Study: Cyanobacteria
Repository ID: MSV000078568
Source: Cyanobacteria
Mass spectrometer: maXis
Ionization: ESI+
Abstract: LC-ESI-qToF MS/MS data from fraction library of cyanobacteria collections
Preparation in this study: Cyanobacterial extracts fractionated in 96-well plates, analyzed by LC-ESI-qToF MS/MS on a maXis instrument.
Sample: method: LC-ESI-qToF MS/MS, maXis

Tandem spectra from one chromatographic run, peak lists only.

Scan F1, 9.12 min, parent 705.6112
# m/z | Abundance
362.9171 | 61
493.4042 | 59
656.6658 | 63
667.4155 | 100
670.5257 | 66
702.5408 | 74
702.5795 | 69
703.3850 | 59
703.4883 | 86
703.5205 | 99
703.5848 | 78

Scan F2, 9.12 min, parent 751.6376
# m/z | Abundance
113.0929 | 14
147.1187 | 14
149.1335 | 18
195.0026 | 14
201.0734 | 14
226.8998 | 14
239.2422 | 16
247.2380 | 14
280.2772 | 14
311.2524 | 19
320.1833 | 16
337.1983 | 14
339.2622 | 17
359.3381 | 14
393.2656 | 16
398.2175 | 14
401.2848 | 18
430.2657 | 18
457.1970 | 17
495.2870 | 26
497.3071 | 100
498.3110 | 16
540.1176 | 15
546.7134 | 15
570.4943 | 15
634.4462 | 15
647.1958 | 16
652.6285 | 18
656.0643 | 16
709.4132 | 17
715.9523 | 15
722.5106 | 17
731.5510 | 17
732.5414 | 18
749.5366 | 90
749.6856 | 26

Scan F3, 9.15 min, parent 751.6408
# m/z | Abundance
115.0861 | 26
118.1242 | 25
130.0501 | 21
150.1407 | 26
173.1342 | 25
240.0998 | 26
269.1873 | 20
307.1965 | 20
320.2037 | 21
339.2794 | 39
345.2096 | 23
372.8749 | 21
397.1449 | 24
405.3555 | 21
433.3157 | 32
435.3352 | 27
451.3008 | 27
474.3463 | 27
475.3169 | 23
495.2878 | 34
496.2044 | 20
497.3124 | 50
498.3052 | 21
523.5920 | 21
617.1335 | 22
633.4434 | 35
635.4503 | 22
693.4069 | 20
715.4443 | 29
731.5488 | 29
732.3991 | 21
736.1950 | 23
748.5521 | 23
749.4163 | 21
749.5338 | 100
749.6130 | 21

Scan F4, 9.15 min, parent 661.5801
# m/z | Abundance
168.9731 | 42
188.1119 | 36
190.0490 | 42
191.0241 | 39
221.1365 | 57
226.1324 | 37
226.9467 | 61
252.1484 | 42
271.2428 | 44
305.1597 | 34
322.2436 | 34
406.2012 | 34
411.3022 | 32
441.2129 | 49
453.2516 | 32
461.3703 | 36
481.2662 | 37
509.1325 | 32
513.3030 | 37
523.3962 | 39
553.3242 | 34
596.4694 | 33
604.8621 | 37
605.5278 | 37
615.4540 | 41
619.2608 | 33
619.8552 | 41
627.9115 | 35
631.3716 | 41
639.3513 | 34
648.3788 | 40
658.4382 | 100
658.6743 | 50
659.4578 | 61
659.5099 | 40
659.5598 | 67

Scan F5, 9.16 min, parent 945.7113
# m/z | Abundance
111.1164 | 22
137.1003 | 23
184.0724 | 50
188.9370 | 24
201.0330 | 22
346.1012 | 23
347.0996 | 82
363.0924 | 32
405.1404 | 22
425.2108 | 22
453.1669 | 29
463.1436 | 64
485.2905 | 23
529.2255 | 22
548.2030 | 23
549.2513 | 22
555.3169 | 24
563.2489 | 22
591.2363 | 24
634.2698 | 34
660.3746 | 45
663.3859 | 27
728.3982 | 23
729.4100 | 24
731.3741 | 55
732.3769 | 29
759.4030 | 31
782.5228 | 25
785.4026 | 22
786.4792 | 31
801.4597 | 35
813.4220 | 78
814.4264 | 44
874.5559 | 22
928.5884 | 25
943.5547 | 100

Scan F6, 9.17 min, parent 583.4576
# m/z | Abundance
99.0442 | 22
142.1220 | 22
153.1619 | 20
167.1030 | 19
184.0702 | 19
226.9620 | 26
232.1260 | 21
239.1725 | 22
265.2108 | 24
288.2301 | 21
288.2774 | 19
297.3031 | 26
302.2122 | 19
336.1894 | 20
338.2283 | 27
357.2277 | 27
360.2766 | 21
397.2796 | 22
432.2517 | 23
466.6851 | 20
495.1985 | 22
496.7141 | 27
512.2620 | 22
522.2040 | 23
545.4653 | 19
549.2567 | 36
550.2586 | 27
550.3091 | 22
553.2794 | 22
563.3101 | 23
580.3534 | 20
581.0535 | 29
581.2763 | 100
581.3878 | 40
581.4528 | 34
581.5956 | 23

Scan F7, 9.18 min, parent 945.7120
# m/z | Abundance
159.1340 | 22
226.9500 | 61
231.1962 | 24
236.0410 | 32
243.0966 | 27
257.0668 | 39
258.0716 | 21
271.0101 | 23
329.0117 | 22
347.0906 | 38
363.0890 | 29
364.0906 | 22
463.1386 | 31
535.2158 | 21
548.2759 | 21
555.3262 | 22
569.2905 | 22
621.2802 | 24
657.3474 | 32
683.3643 | 26
697.4681 | 22
731.3870 | 24
745.3914 | 22
760.4133 | 24
773.4561 | 24
813.4222 | 77
814.4260 | 73
815.4282 | 38
899.5043 | 33
902.5265 | 26
925.5483 | 40
927.5533 | 35
940.7378 | 24
943.3089 | 34
943.5610 | 100
943.6756 | 28

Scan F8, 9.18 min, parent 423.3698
# m/z | Abundance
109.1015 | 59
155.0094 | 52
200.1058 | 49
204.0857 | 59
217.0221 | 61
219.2055 | 55
220.9318 | 66
226.9590 | 59
237.0781 | 61
255.2352 | 52
277.1768 | 63
288.9278 | 100
299.2895 | 52
303.2439 | 58
320.0861 | 63
322.2542 | 56
334.6552 | 72
362.2773 | 65
364.3899 | 61
378.3469 | 73
405.7801 | 52
407.2966 | 69
407.7787 | 72
421.2281 | 93
421.3276 | 42

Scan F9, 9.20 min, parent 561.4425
# m/z | Abundance
58.0546 | 45
121.0683 | 48
123.0755 | 48
133.0855 | 44
151.0295 | 49
177.1102 | 47
187.1497 | 55
220.1434 | 40
249.0834 | 43
288.9197 | 54
311.2914 | 70
311.3255 | 46
358.1497 | 56
366.2116 | 52
388.2729 | 42
423.3410 | 100
472.4413 | 46
481.7202 | 44
492.1349 | 40
492.9165 | 46
495.3315 | 40
496.3772 | 42
497.4239 | 41
503.2749 | 58
521.2587 | 44
531.3423 | 41
541.3466 | 46
558.8796 | 61
559.3473 | 74
559.3932 | 71
559.4758 | 51
559.5144 | 70
559.8868 | 40
561.4508 | 71

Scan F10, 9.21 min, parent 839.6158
# m/z | Abundance
145.0978 | 17
149.1014 | 16
184.0745 | 100
201.1063 | 18
201.1628 | 16
226.9484 | 32
233.1974 | 19
313.2712 | 17
373.2784 | 16
408.1846 | 16
423.3479 | 15
436.3155 | 19
441.2295 | 15
464.2768 | 19
488.3460 | 15
531.4853 | 18
583.2510 | 58
584.2540 | 25
585.4749 | 16
609.8541 | 17
612.4267 | 17
612.5301 | 15
614.4522 | 16
637.4848 | 16
641.4142 | 15
692.5130 | 19
695.4763 | 18
699.4124 | 19
700.4088 | 16
808.4617 | 16
824.5793 | 18
836.5322 | 21
836.6061 | 55
836.9442 | 16
837.4958 | 22
837.5865 | 73

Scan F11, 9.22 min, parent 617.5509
# m/z | Abundance
146.0797 | 33
215.0829 | 33
220.0694 | 28
306.1718 | 44
310.3094 | 100
311.8346 | 29
333.3035 | 31
362.9327 | 34
398.2914 | 31
413.6660 | 32
437.7837 | 42
440.3144 | 32
441.3602 | 32
443.4514 | 28
444.3276 | 29
470.3458 | 31
490.3353 | 31
502.3128 | 28
523.3776 | 35
531.4338 | 30
551.2616 | 31
554.0073 | 29
561.9318 | 44
567.8385 | 28
569.0292 | 38
569.3663 | 31
570.2877 | 35
579.6871 | 38
583.3696 | 55
583.8866 | 32
584.4637 | 29
606.4238 | 34
606.5659 | 30
614.5209 | 34
615.4376 | 44
615.4762 | 75

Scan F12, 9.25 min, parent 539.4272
# m/z | Abundance
73.9622 | 28
110.0302 | 25
123.0114 | 27
127.0540 | 30
167.0798 | 22
194.0472 | 23
210.1189 | 30
213.8357 | 24
223.2005 | 26
244.9366 | 23
259.0512 | 29
269.1004 | 22
311.2882 | 32
312.2934 | 23
383.7690 | 25
412.1013 | 31
424.7101 | 23
432.3964 | 25
436.2612 | 24
443.3718 | 23
449.2274 | 26
472.2594 | 27
492.5387 | 29
498.2894 | 27
506.3344 | 25
514.2498 | 26
515.2700 | 23
528.8589 | 24
536.2692 | 100
536.4175 | 23
536.4751 | 35
536.5927 | 23
537.2784 | 53
537.4537 | 43
537.5751 | 25
537.8289 | 36

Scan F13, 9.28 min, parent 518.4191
# m/z | Abundance
118.0766 | 42
131.0868 | 39
135.0253 | 35
156.1734 | 35
158.9608 | 45
162.0919 | 35
168.0715 | 63
208.0648 | 40
241.1243 | 39
241.1552 | 43
243.9442 | 51
264.2459 | 51
270.3160 | 83
276.0813 | 100
290.1960 | 44
309.2083 | 40
311.2981 | 52
313.1677 | 39
381.3253 | 55
429.4224 | 37
452.2944 | 40
463.2395 | 40
498.3027 | 38
501.3130 | 42
510.3900 | 47
515.3463 | 89
515.3875 | 57
515.4824 | 36
516.3798 | 38
516.4966 | 99
518.4166 | 35

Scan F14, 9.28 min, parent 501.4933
# m/z | Abundance
105.0706 | 70
184.8917 | 70
209.0185 | 49
214.9983 | 48
226.9514 | 60
227.1358 | 57
227.9612 | 49
228.9627 | 67
232.8996 | 68
245.1421 | 60
246.9180 | 52
259.0576 | 54
261.0309 | 57
293.2990 | 54
314.2814 | 44
314.7119 | 64
320.8607 | 44
340.2328 | 57
362.9328 | 46
364.3556 | 47
369.1761 | 100
371.1629 | 46
377.3836 | 53
397.3691 | 74
398.4344 | 53
423.2924 | 54
441.4048 | 49
445.4188 | 67
461.2375 | 46
463.3680 | 48
464.4395 | 48
466.8208 | 53
473.3367 | 58
481.2745 | 63
484.3657 | 46
499.4660 | 56

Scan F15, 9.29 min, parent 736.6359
# m/z | Abundance
109.1036 | 60
184.0701 | 58
207.1013 | 45
217.0993 | 41
259.9872 | 42
265.2722 | 40
280.1562 | 44
282.1948 | 47
306.2136 | 39
311.2551 | 60
336.1637 | 44
363.2664 | 48
425.2392 | 45
435.2703 | 40
446.3389 | 41
447.3568 | 40
456.2809 | 39
469.2805 | 40
474.3893 | 42
479.1205 | 39
492.3753 | 49
495.1150 | 45
495.5969 | 45
500.3636 | 80
503.3199 | 45
547.3601 | 100
564.3115 | 39
612.4435 | 61
615.4535 | 45
652.4774 | 50
706.5568 | 47
720.5535 | 47
722.4756 | 39
731.4457 | 49
732.5256 | 53
734.4435 | 93

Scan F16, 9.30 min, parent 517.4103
# m/z | Abundance
97.0993 | 47
106.9465 | 44
111.0453 | 51
114.9708 | 45
132.0728 | 52
133.0877 | 45
189.0407 | 46
195.0064 | 45
221.0594 | 49
239.0032 | 75
251.0271 | 59
259.1504 | 51
263.0924 | 51
270.0739 | 51
271.1705 | 45
311.2918 | 51
327.0942 | 46
353.2297 | 68
372.6825 | 62
381.2706 | 44
409.1940 | 61
427.2315 | 55
430.2970 | 56
431.9950 | 54
458.3616 | 46
503.2719 | 54
506.3477 | 48
514.2407 | 58
514.8441 | 52
515.2293 | 49
515.2609 | 52
515.3499 | 100
515.4312 | 51
515.5017 | 55
515.5362 | 49
517.4030 | 93

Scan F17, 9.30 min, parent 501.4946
# m/z | Abundance
103.8863 | 53
105.0659 | 53
135.1154 | 77
156.0814 | 65
158.0790 | 73
166.0474 | 70
186.1139 | 67
191.9683 | 76
239.1355 | 58
251.0750 | 53
277.2065 | 68
294.9267 | 67
333.1207 | 80
380.1020 | 70
397.3567 | 100
398.3499 | 53
424.2017 | 64
433.7503 | 58
437.2050 | 55
451.1609 | 73
455.3250 | 77
463.4065 | 71
466.3882 | 58
471.1703 | 73
481.2133 | 74
498.3249 | 61
498.4737 | 71
499.1434 | 61
499.3171 | 61
499.3585 | 59
499.4539 | 41

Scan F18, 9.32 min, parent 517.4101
# m/z | Abundance
96.9349 | 32
111.0809 | 32
158.9636 | 27
179.1526 | 29
188.1039 | 36
208.0420 | 35
210.1164 | 38
221.1337 | 29
232.1324 | 54
248.1237 | 31
249.1716 | 28
287.1707 | 28
311.2939 | 39
312.2885 | 50
317.8867 | 38
336.7519 | 27
354.6642 | 39
362.9281 | 28
398.3834 | 30
410.2017 | 31
414.2092 | 33
422.2908 | 31
446.2766 | 35
459.0273 | 27
471.2532 | 29
474.2007 | 28
485.8127 | 27
501.7563 | 27
506.3308 | 37
515.3640 | 100
515.5121 | 30
515.8583 | 28

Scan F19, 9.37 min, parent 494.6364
# m/z | Abundance
133.0859 | 41
151.1424 | 37
153.0737 | 40
215.1449 | 39
223.0229 | 37
226.9505 | 94
238.1526 | 40
242.2878 | 84
252.1301 | 44
270.3102 | 56
279.1888 | 38
288.9160 | 75
311.2901 | 53
363.2789 | 36
367.2719 | 49
373.2140 | 41
381.7965 | 38
385.2412 | 35
408.2460 | 39
411.3234 | 38
418.3113 | 35
428.9291 | 45
434.3363 | 35
437.7642 | 36
438.4097 | 40
439.3059 | 39
439.7982 | 40
454.9827 | 45
460.3163 | 35
462.2565 | 36
464.2266 | 36
483.7018 | 35
492.2446 | 38
492.4051 | 65
492.5410 | 100

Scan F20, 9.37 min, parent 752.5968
# m/z | Abundance
185.0763 | 26
226.9521 | 24
298.2379 | 26
307.1903 | 24
337.2784 | 25
358.2750 | 28
421.2044 | 25
473.7539 | 25
495.2885 | 46
496.2986 | 24
515.3755 | 24
517.7136 | 26
540.7972 | 29
541.2924 | 23
548.4731 | 26
578.4440 | 30
592.8124 | 24
594.4650 | 26
597.4238 | 25
612.3889 | 24
614.4785 | 29
626.8913 | 24
648.9277 | 25
672.5310 | 24
692.4187 | 23
703.2678 | 23
709.4784 | 26
719.9611 | 25
721.7454 | 27
728.7706 | 32
734.5618 | 38
749.4418 | 36
749.5259 | 100
749.9992 | 78
750.5250 | 96
751.0182 | 27

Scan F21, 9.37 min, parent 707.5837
# m/z | Abundance
115.0907 | 44
116.0661 | 22
145.0575 | 24
178.1157 | 25
190.1205 | 22
228.0941 | 27
228.9514 | 22
235.1834 | 29
251.1358 | 25
253.0661 | 22
255.0674 | 22
288.1870 | 22
343.1359 | 21
354.2077 | 25
363.2410 | 26
397.3084 | 26
421.2678 | 100
422.2635 | 29
423.1996 | 22
436.2899 | 25
440.2448 | 25
466.5333 | 33
492.2774 | 23
493.2876 | 61
494.3065 | 39
508.3394 | 27
521.3302 | 29
535.3386 | 34
549.3692 | 25
561.3582 | 26
608.9714 | 26
619.3940 | 24
621.4082 | 23
689.4562 | 29
703.4285 | 30
705.5151 | 75

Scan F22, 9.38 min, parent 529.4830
# m/z | Abundance
135.0511 | 54
158.0720 | 88
175.1460 | 77
200.9460 | 55
217.1224 | 65
259.1577 | 65
262.8771 | 77
321.1844 | 82
326.3148 | 57
361.3019 | 60
384.9913 | 60
411.3718 | 68
455.1270 | 68
463.1982 | 57
483.3124 | 55
487.3496 | 75
495.3328 | 68
496.8174 | 55
501.4095 | 88
503.3093 | 60
507.6532 | 89
509.3298 | 71
509.6569 | 100
514.6531 | 86
521.4509 | 95
523.9849 | 55
526.2816 | 37
526.3332 | 60
526.5295 | 57
527.2969 | 88
527.3563 | 66

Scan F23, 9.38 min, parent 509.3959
# m/z | Abundance
98.9732 | 54
135.0534 | 54
158.9664 | 65
163.1531 | 100
169.0485 | 56
185.0574 | 60
207.0275 | 51
214.1537 | 71
222.1145 | 80
254.1308 | 60
279.7276 | 69
344.2536 | 63
371.2599 | 69
372.2553 | 67
373.2640 | 53
432.3770 | 59
433.3002 | 59
445.4916 | 68
472.2523 | 53
484.2709 | 60
506.5688 | 95
507.2856 | 77
507.3163 | 59
507.4380 | 51
507.4836 | 63
507.8012 | 60

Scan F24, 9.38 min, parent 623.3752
# m/z | Abundance
147.1137 | 9
168.0694 | 7
171.0621 | 7
191.1428 | 8
221.1755 | 8
262.2548 | 7
279.8075 | 9
288.9205 | 8
295.0473 | 8
423.2160 | 8
440.2782 | 8
449.2320 | 18
451.2469 | 8
463.2143 | 11
464.2208 | 11
477.2295 | 29
478.2337 | 9
479.2484 | 12
522.5602 | 8
523.5978 | 16
533.2397 | 13
533.2745 | 11
535.2287 | 11
536.2350 | 15
550.2555 | 100
551.2636 | 28
552.2503 | 19
553.2596 | 7
559.2556 | 13
561.2356 | 8
584.5280 | 8
595.2554 | 12
598.7133 | 8
606.5286 | 7
615.1198 | 11
621.4077 | 11

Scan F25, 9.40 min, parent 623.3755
# m/z | Abundance
173.1478 | 6
315.3346 | 6
328.6843 | 6
335.2680 | 6
392.7645 | 6
404.2116 | 6
417.1998 | 6
435.2148 | 23
436.2122 | 12
438.2099 | 7
450.2333 | 9
451.2417 | 11
463.2107 | 43
464.2092 | 8
473.8060 | 7
477.2285 | 26
478.2316 | 14
479.2359 | 12
490.2268 | 8
506.2734 | 6
521.2076 | 12
531.2414 | 6
535.2337 | 15
536.2327 | 9
550.2599 | 100
551.2601 | 58
552.2658 | 17
553.2632 | 12
556.2220 | 6
577.2388 | 8
595.2549 | 10
612.3595 | 6
619.6834 | 6
620.4669 | 7
621.3752 | 12
621.4105 | 7

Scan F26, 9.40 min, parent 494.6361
# m/z | Abundance
135.0835 | 49
171.0439 | 47
177.1478 | 46
180.0863 | 68
180.9980 | 73
197.1283 | 57
226.9496 | 100
242.2835 | 51
256.2638 | 51
258.1209 | 65
263.2225 | 46
270.3201 | 57
294.0706 | 57
356.9092 | 70
369.2079 | 56
382.2983 | 57
384.6752 | 63
403.2840 | 52
450.2754 | 61
452.2790 | 44
452.7997 | 71
453.3036 | 62
455.3097 | 48
456.6991 | 59
476.4142 | 59
478.3516 | 48
484.5469 | 49
486.4102 | 44
492.4218 | 41
492.5536 | 73
493.0902 | 49

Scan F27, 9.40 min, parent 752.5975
# m/z | Abundance
162.1786 | 22
169.1935 | 19
180.1371 | 19
184.0744 | 18
188.1015 | 20
226.9566 | 19
227.0466 | 18
263.2321 | 19
311.2626 | 19
313.2709 | 24
325.1047 | 18
376.8053 | 19
380.3109 | 45
421.2331 | 22
445.6849 | 19
476.0262 | 19
494.5538 | 20
497.3011 | 26
499.3888 | 19
512.4167 | 19
645.4705 | 21
649.5109 | 31
676.8520 | 19
680.8751 | 19
681.0983 | 18
697.3494 | 20
704.5593 | 19
710.3889 | 31
721.5371 | 19
723.5161 | 23
733.5993 | 20
748.5264 | 28
749.5292 | 86
750.0004 | 20
750.1048 | 19
750.5117 | 100

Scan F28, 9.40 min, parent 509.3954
# m/z | Abundance
105.0703 | 62
184.8936 | 100
209.0826 | 100
210.1138 | 97
226.9477 | 61
233.1343 | 87
234.8936 | 90
242.2821 | 70
243.1904 | 79
251.1232 | 59
253.2941 | 62
257.1022 | 74
257.3000 | 61
284.2921 | 84
348.2599 | 67
367.0776 | 72
371.1642 | 98
371.2568 | 95
378.7506 | 62
381.6722 | 74
401.3284 | 59
419.8947 | 72
427.7556 | 61
433.2216 | 66
463.2925 | 77
469.4028 | 64
473.3145 | 59
493.3553 | 61
494.6998 | 66
495.2709 | 67
496.9950 | 95
506.3391 | 59
507.8058 | 100

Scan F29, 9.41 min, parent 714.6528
# m/z | Abundance
115.0875 | 5
169.1314 | 5
178.0706 | 5
236.1525 | 8
242.9267 | 7
262.2194 | 5
265.2472 | 5
288.9205 | 5
295.0234 | 5
295.6971 | 6
309.2829 | 5
313.2674 | 5
336.1539 | 5
355.1821 | 5
364.7140 | 5
402.2505 | 7
433.0394 | 5
446.3463 | 9
448.3016 | 5
462.3336 | 5
486.3383 | 5
500.3832 | 6
536.4654 | 47
537.4615 | 10
538.4725 | 6
542.9418 | 5
612.4547 | 11
640.5006 | 5
649.1509 | 5
664.5567 | 5
682.5132 | 6
694.5498 | 5
696.5391 | 8
696.5832 | 6
711.5760 | 7
712.4957 | 100

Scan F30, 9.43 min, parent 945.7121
# m/z | Abundance
186.0494 | 17
226.9566 | 16
257.0766 | 10
347.0956 | 34
357.1309 | 11
363.0880 | 22
463.1434 | 22
477.1463 | 15
479.3533 | 12
483.3474 | 11
494.5687 | 12
509.3467 | 12
519.2083 | 31
523.6114 | 12
535.1906 | 12
633.2812 | 12
641.3921 | 14
659.3574 | 31
660.3677 | 14
661.3815 | 17
675.3141 | 13
731.3797 | 100
732.3821 | 57
733.3888 | 13
745.4096 | 12
813.4118 | 12
815.4472 | 15
868.0092 | 11
880.6197 | 12
897.5742 | 12
911.5900 | 16
927.5536 | 19
928.5731 | 14
943.5652 | 24
943.6476 | 11
944.0083 | 12

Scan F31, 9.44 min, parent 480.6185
# m/z | Abundance
105.0703 | 41
149.0241 | 52
159.0015 | 31
168.0024 | 31
172.1255 | 45
185.0086 | 31
217.1898 | 33
219.0559 | 33
220.0554 | 41
221.1429 | 32
225.0362 | 31
233.1555 | 46
280.0505 | 33
288.9137 | 30
309.1743 | 46
319.1550 | 43
329.1747 | 50
338.1743 | 52
343.2354 | 34
344.1502 | 40
354.1252 | 33
367.6915 | 31
383.3143 | 34
410.2007 | 100
410.7102 | 47
432.4308 | 31
432.7991 | 50
446.3781 | 38
460.7903 | 32
470.7146 | 39
472.2722 | 41
473.4594 | 31
478.3215 | 44
478.4080 | 35
478.4472 | 31

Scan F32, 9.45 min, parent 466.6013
# m/z | Abundance
105.0662 | 55
136.8608 | 57
142.1580 | 52
149.0799 | 78
183.0432 | 48
195.1136 | 61
197.1506 | 70
218.2203 | 91
242.2844 | 100
243.2858 | 79
270.3225 | 93
275.1671 | 67
280.0139 | 99
297.1839 | 58
303.1512 | 70
329.1931 | 67
341.3211 | 52
359.3076 | 72
369.2040 | 64
373.3101 | 69
381.7110 | 54
397.3622 | 69
400.8063 | 69
406.6755 | 69
410.2259 | 52
426.7766 | 60
432.3936 | 55
438.3097 | 57
449.3045 | 61
461.3329 | 57
462.4191 | 54
464.3337 | 64

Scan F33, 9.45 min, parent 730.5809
# m/z | Abundance
95.0828 | 21
100.1128 | 28
132.1052 | 25
168.9864 | 22
184.0815 | 36
285.2456 | 22
315.1896 | 30
316.2184 | 22
387.1181 | 26
432.3357 | 23
435.2947 | 21
436.7490 | 25
461.3714 | 35
478.1252 | 26
484.2928 | 24
535.4612 | 22
552.3337 | 28
563.9116 | 23
566.7076 | 24
567.2856 | 25
624.5072 | 23
626.4626 | 44
645.2782 | 21
657.4814 | 21
675.5941 | 33
693.4853 | 22
701.5380 | 30
720.0251 | 22
726.3675 | 26
727.4223 | 23
727.4769 | 28
728.0028 | 83
728.2388 | 22
728.4901 | 47
728.5674 | 100
729.0074 | 24

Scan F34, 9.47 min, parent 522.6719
# m/z | Abundance
110.0934 | 49
142.9406 | 77
143.0609 | 48
183.0409 | 69
186.1200 | 57
189.0879 | 50
242.2882 | 62
266.1748 | 48
270.2776 | 49
270.3149 | 100
289.9462 | 48
291.7549 | 50
298.3410 | 45
331.2034 | 47
333.3143 | 64
379.2542 | 45
381.9015 | 47
390.2329 | 49
458.3675 | 58
478.4342 | 44
480.3119 | 49
482.2631 | 72
492.8073 | 51
507.4470 | 49
514.2424 | 47
520.5770 | 62
520.6243 | 57

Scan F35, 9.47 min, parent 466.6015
# m/z | Abundance
103.0628 | 25
156.0148 | 20
167.1086 | 18
182.1590 | 23
201.0538 | 21
219.0942 | 20
225.9685 | 24
242.2833 | 100
243.2803 | 19
294.2924 | 18
296.1249 | 22
341.3070 | 38
342.3034 | 17
346.3612 | 18
349.1813 | 21
363.3811 | 20
365.3716 | 20
381.1747 | 20
397.3590 | 18
414.7769 | 19
430.2865 | 22
447.2783 | 44
463.2941 | 25
464.4233 | 51
464.5224 | 24
464.6940 | 28
465.0715 | 19

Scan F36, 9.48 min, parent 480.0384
# m/z | Abundance
129.0675 | 59
161.0580 | 61
167.0520 | 75
235.7910 | 76
309.1779 | 70
321.0525 | 63
350.2306 | 56
359.1908 | 73
366.8259 | 59
367.6763 | 73
370.1490 | 58
372.2767 | 66
379.3355 | 83
382.1738 | 68
383.3689 | 52
395.3080 | 59
398.2331 | 79
401.1888 | 59
403.3998 | 63
411.7593 | 52
413.2910 | 56
421.2412 | 55
432.3760 | 58
441.7658 | 55
461.3159 | 62
465.4063 | 86
472.9790 | 100
476.7861 | 69
478.2993 | 61
478.3646 | 62

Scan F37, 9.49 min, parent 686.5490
# m/z | Abundance
144.0790 | 17
226.9535 | 14
232.1297 | 14
239.0716 | 15
242.1922 | 15
243.1500 | 24
243.1810 | 15
267.1631 | 15
333.1835 | 15
334.1576 | 19
379.1728 | 15
379.9830 | 14
393.2180 | 15
402.7407 | 19
435.2839 | 15
514.4873 | 29
549.8439 | 16
650.8995 | 16
652.5376 | 16
656.2217 | 14
669.2222 | 14
674.0076 | 14
675.4870 | 21
679.9063 | 14
683.2289 | 16
683.4297 | 21
683.9052 | 14
683.9703 | 91
684.4286 | 14
684.4733 | 100
684.5895 | 29
684.7068 | 19
684.9737 | 72

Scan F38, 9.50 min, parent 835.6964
# m/z | Abundance
124.9994 | 17
132.1029 | 16
146.0922 | 16
157.0754 | 17
184.0738 | 100
185.0768 | 18
195.1136 | 15
226.9528 | 29
263.0804 | 15
269.1796 | 16
288.9204 | 25
301.1624 | 15
336.0590 | 17
357.1422 | 16
384.2382 | 15
440.4410 | 16
475.3750 | 18
483.2380 | 18
488.3297 | 16
508.4088 | 20
528.2156 | 16
528.3940 | 17
546.3688 | 20
583.2537 | 59
584.2458 | 30
598.4343 | 25
601.4185 | 16
624.1243 | 17
624.7360 | 16
638.4575 | 21
702.8473 | 22
814.5686 | 17
816.6010 | 18
828.9125 | 18
832.5769 | 76
833.4927 | 20

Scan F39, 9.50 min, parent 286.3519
# m/z | Abundance
107.1466 | 68
116.1047 | 57
137.9664 | 54
191.0218 | 44
216.0213 | 48
226.1031 | 46
262.0229 | 57
268.2940 | 43
284.2920 | 100
284.3356 | 46
286.3524 | 63

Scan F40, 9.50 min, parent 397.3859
# m/z | Abundance
74.0429 | 74
104.1078 | 68
127.0028 | 79
215.1828 | 74
217.0872 | 70
220.9329 | 96
227.0911 | 75
271.2074 | 92
294.6783 | 74
307.1589 | 68
310.3160 | 68
318.7179 | 70
327.3328 | 77
329.1497 | 100
334.2595 | 68
347.7513 | 68
348.2004 | 70
353.7173 | 89
368.2029 | 83
376.7705 | 83
379.3006 | 79
381.3107 | 68
381.3495 | 66
391.2476 | 68
395.1994 | 58
395.2490 | 75
395.3032 | 53
